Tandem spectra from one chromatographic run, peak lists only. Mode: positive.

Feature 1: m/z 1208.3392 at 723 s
- [1208.3369, 1.00]
- [309.2773, 0.17]
- [307.2650, 0.07]
- [227.2020, 0.05]
- [1205.8475, 0.04]
- [1205.3527, 0.03]
- [310.2805, 0.02]
- [1206.3588, 0.02]
- [1153.0946, 0.02]
- [1204.8275, 0.02]
- [1153.4117, 0.02]
- [1206.8259, 0.02]
- [1154.0834, 0.02]
- [1204.3419, 0.02]
- [1205.1146, 0.02]
- [308.2591, 0.01]

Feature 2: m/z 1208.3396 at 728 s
- [1208.3397, 1.00]
- [309.2782, 0.16]
- [227.2001, 0.06]
- [1205.8527, 0.04]
- [1206.3514, 0.04]
- [1204.8368, 0.04]
- [310.2802, 0.04]
- [307.2625, 0.03]
- [1205.1356, 0.02]
- [1205.3613, 0.02]
- [1153.4119, 0.01]
- [1204.3311, 0.01]

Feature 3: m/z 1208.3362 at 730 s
- [1208.3369, 1.00]
- [309.2803, 0.09]
- [307.2636, 0.05]
- [227.1984, 0.04]
- [1205.8488, 0.04]
- [1204.8115, 0.03]
- [1204.3387, 0.03]
- [1205.3516, 0.03]
- [310.2811, 0.03]
- [1206.3495, 0.02]
- [1205.4564, 0.02]
- [1204.4586, 0.02]
- [1204.1198, 0.02]
- [265.2524, 0.02]
- [1206.4783, 0.01]
- [1203.7491, 0.01]
- [1153.7687, 0.01]

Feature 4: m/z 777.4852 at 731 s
- [641.5129, 1.00]
- [642.5143, 0.45]
- [158.9628, 0.11]
- [643.5181, 0.09]
- [184.0727, 0.03]

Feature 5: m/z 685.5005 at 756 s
- [617.5117, 1.00]
- [618.5172, 0.40]
- [619.5196, 0.14]
- [90.9753, 0.07]

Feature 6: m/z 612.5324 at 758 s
- [612.5323, 1.00]
- [609.3403, 0.09]
- [610.3383, 0.07]
- [283.2679, 0.03]
- [330.2792, 0.03]

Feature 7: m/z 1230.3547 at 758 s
- [1230.3501, 1.00]
- [309.2774, 0.14]
- [1227.1346, 0.10]
- [1226.8108, 0.09]
- [1227.4678, 0.09]
- [1227.7921, 0.08]
- [1228.4740, 0.08]
- [1228.8215, 0.06]
- [227.1971, 0.05]
- [1228.1536, 0.05]
- [1228.1088, 0.05]
- [307.2616, 0.04]
- [1226.4547, 0.03]
- [1227.3661, 0.03]
- [1182.7799, 0.03]
- [1228.4058, 0.03]

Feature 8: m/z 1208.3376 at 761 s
- [1208.3398, 1.00]
- [309.2755, 0.06]
- [227.1992, 0.05]
- [1205.8540, 0.04]
- [307.2638, 0.04]
- [310.2818, 0.03]
- [1205.3556, 0.03]
- [1206.3300, 0.03]
- [1154.1085, 0.02]
- [265.2486, 0.01]
- [1204.8114, 0.01]
- [1206.4467, 0.01]

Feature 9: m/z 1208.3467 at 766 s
- [1208.3400, 1.00]
- [309.2787, 0.13]
- [227.2016, 0.06]
- [307.2604, 0.04]
- [1206.3336, 0.03]
- [1205.8688, 0.03]
- [310.2811, 0.02]
- [1205.7959, 0.02]
- [1204.3170, 0.02]

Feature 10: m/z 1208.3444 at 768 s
- [1208.3396, 1.00]
- [309.2794, 0.10]
- [227.1987, 0.06]
- [307.2628, 0.05]
- [1206.3511, 0.03]
- [1205.3447, 0.02]
- [1204.8260, 0.02]
- [1205.8701, 0.02]
- [310.2816, 0.02]
- [1204.4501, 0.02]

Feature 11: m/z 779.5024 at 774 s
- [643.5269, 1.00]
- [644.5297, 0.43]
- [645.5314, 0.11]
- [158.9627, 0.08]

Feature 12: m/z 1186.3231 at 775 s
- [1186.3263, 1.00]
- [1183.1066, 0.24]
- [1182.7810, 0.21]
- [1183.4489, 0.14]
- [1183.7838, 0.12]
- [309.2791, 0.10]
- [1182.3223, 0.09]
- [1184.4453, 0.08]
- [1182.4420, 0.08]
- [1183.3270, 0.07]
- [1184.1139, 0.06]
- [227.1996, 0.05]
- [1184.8040, 0.04]
- [1184.3038, 0.04]
- [307.2665, 0.02]
- [1138.7411, 0.02]

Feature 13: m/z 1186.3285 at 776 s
- [1186.3269, 1.00]
- [1182.7794, 0.26]
- [1183.1071, 0.24]
- [1183.7858, 0.18]
- [1183.4487, 0.14]
- [1184.4500, 0.11]
- [1182.3179, 0.11]
- [309.2783, 0.09]
- [1182.4480, 0.08]
- [1184.1219, 0.07]
- [1184.3160, 0.06]
- [227.2002, 0.05]
- [1183.3146, 0.05]
- [1181.8146, 0.03]
- [307.2775, 0.03]
- [1182.0969, 0.02]

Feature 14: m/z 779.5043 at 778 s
- [643.5289, 1.00]
- [644.5294, 0.41]
- [645.5373, 0.10]
- [158.9642, 0.08]
- [643.4600, 0.04]

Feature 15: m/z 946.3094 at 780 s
- [946.3079, 1.00]
- [309.2790, 0.13]
- [158.9618, 0.07]
- [643.5287, 0.05]

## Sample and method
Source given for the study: food metagenome
Mass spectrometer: maXis
Study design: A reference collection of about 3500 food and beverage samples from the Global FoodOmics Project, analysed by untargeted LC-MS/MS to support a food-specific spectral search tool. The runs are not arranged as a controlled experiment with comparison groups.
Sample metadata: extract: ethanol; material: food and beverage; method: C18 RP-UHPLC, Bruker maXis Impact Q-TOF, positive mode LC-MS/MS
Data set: Global Foodomics dataset 3500
Tags: food
Repository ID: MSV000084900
